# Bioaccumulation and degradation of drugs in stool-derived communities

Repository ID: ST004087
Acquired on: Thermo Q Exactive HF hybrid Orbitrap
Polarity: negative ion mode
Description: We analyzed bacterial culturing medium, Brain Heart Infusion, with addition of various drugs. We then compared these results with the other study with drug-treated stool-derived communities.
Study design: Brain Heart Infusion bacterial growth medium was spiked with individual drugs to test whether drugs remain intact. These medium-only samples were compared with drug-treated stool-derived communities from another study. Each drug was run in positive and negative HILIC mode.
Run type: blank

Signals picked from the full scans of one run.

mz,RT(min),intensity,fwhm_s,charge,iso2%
112.0033,1.16,2.6e4,12,-,-
128.0093,1.17,4.9e4,2,-,-
381.0362,1.17,3.5e4,3,-,-
173.1178,1.17,2.7e4,5,-,-
378.8100,1.17,2.4e4,3,-,-
227.8683,1.18,3.4e4,5,-,-
153.0161,1.18,3.3e4,10,-,-
122.9748,1.18,3.3e4,5,-,-
383.0345,1.18,3.1e4,9,-,-
118.9246,1.18,2.8e4,3,-,-
202.9282,1.18,2.0e5,9,-,-
243.9316,1.18,4.8e4,8,-,-
417.0372,1.18,4.0e4,32,-,-
219.9184,1.18,2.9e4,3,-,-
198.9541,1.18,2.6e4,3,-,-
215.0922,1.18,2.6e4,3,-,-
144.0409,1.18,2.3e4,5,-,-
264.9919,1.19,4.5e4,51,-,-
249.0192,1.19,4.3e4,9,-,-
427.0407,1.19,4.2e4,10,-,-
238.9950,1.19,4.0e4,47,-,-
136.0397,1.19,3.9e4,41,-,-
119.0243,1.19,3.4e4,5,-,-
433.0316,1.19,2.7e4,3,-,-
461.0436,1.19,2.5e4,4,-,-
112.9627,1.20,1.9e5,9,-,-
294.8306,1.20,3.2e4,2,-,-
353.0054,1.20,2.9e4,5,-,-
152.0347,1.20,2.8e4,5,-,-
334.8637,1.20,2.3e4,5,-,-
431.0524,1.20,2.9e4,6,-,-
241.9103,1.20,2.7e4,3,-,-
234.1580,1.20,2.7e4,4,-,-
185.9258,1.21,6.7e4,8,-,-
367.0210,1.21,4.1e4,22,-,-
171.1022,1.21,3.3e4,4,-,-
339.0266,1.21,3.2e4,7,-,-
278.1878,1.21,3.1e4,6,-,-
363.0092,1.21,3.0e4,2,-,-
140.9961,1.21,2.9e4,4,-,-
68.9844,1.21,2.5e4,3,-,-
158.9381,1.21,4.9e4,8,-,-
401.0061,1.21,3.4e4,4,-,-
187.0383,1.21,3.2e4,8,-,-
228.8762,1.21,2.7e4,3,-,-
175.0607,1.22,1.4e5,11,-,-
192.8992,1.22,1.2e5,9,-,-
270.9160,1.22,4.1e4,5,-,-
194.8963,1.22,3.7e4,8,-,-
150.0012,1.22,3.1e4,3,-,-
98.9060,1.22,2.7e4,7,-,-
128.0094,1.22,8.5e4,5,-,-
369.0191,1.22,5.2e4,45,-,-
139.0005,1.22,3.3e4,16,-,-
229.0718,1.22,3.1e4,4,-,-
184.0069,1.22,2.8e4,1,-,-
137.9860,1.22,2.4e4,2,-,-
112.9902,1.22,6.6e4,2,-,-
140.0346,1.22,3.9e4,33,-,-
377.0438,1.22,3.2e4,3,-,-
130.9567,1.22,3.1e4,6,-,-
61.9785,1.22,2.8e4,12,-,-
467.0344,1.22,2.8e4,3,-,-
163.0207,1.22,2.5e4,3,-,-
479.0340,1.22,2.2e4,4,-,-
112.9633,1.23,1.8e5,4,-,-
349.0495,1.23,2.9e4,5,-,-
348.8591,1.23,2.6e4,3,-,-
200.0337,1.23,3.3e4,2,-,-
109.0287,1.23,3.3e4,10,-,-
309.0190,1.23,2.6e4,4,-,-
120.0560,1.23,2.6e4,3,-,-
397.0139,1.23,2.2e4,2,-,-
254.9899,1.24,5.5e4,56,-,-
298.9432,1.24,3.1e4,4,-,-
325.0306,1.24,3.1e4,4,-,-
347.0160,1.24,3.1e4,3,-,-
187.0021,1.24,2.9e4,8,-,-
128.0615,1.24,2.3e4,2,-,-
336.9931,1.24,3.3e4,4,-,-
235.9084,1.24,2.6e4,6,-,-
122.0342,1.24,2.4e4,3,-,-
137.0237,1.25,9.6e4,9,-,-
164.9964,1.25,3.9e4,3,-,-
264.9473,1.25,3.6e4,14,-,-
185.0025,1.25,3.5e4,19,-,-
417.0184,1.25,3.2e4,3,-,-
182.0064,1.25,2.6e4,1,-,-
243.0066,1.25,4.0e4,30,-,-
356.9998,1.25,3.7e4,3,-,-
199.0022,1.25,3.7e4,5,-,-
148.0209,1.25,3.4e4,14,-,-
292.2036,1.25,3.3e4,2,-,-
252.9942,1.25,3.3e4,3,-,-
233.0243,1.25,3.2e4,6,-,-
120.9899,1.25,3.1e4,6,-,-
333.0006,1.25,3.1e4,2,-,-
147.0057,1.25,2.9e4,6,-,-
419.0162,1.25,2.9e4,3,-,-
449.0436,1.25,2.8e4,10,-,-
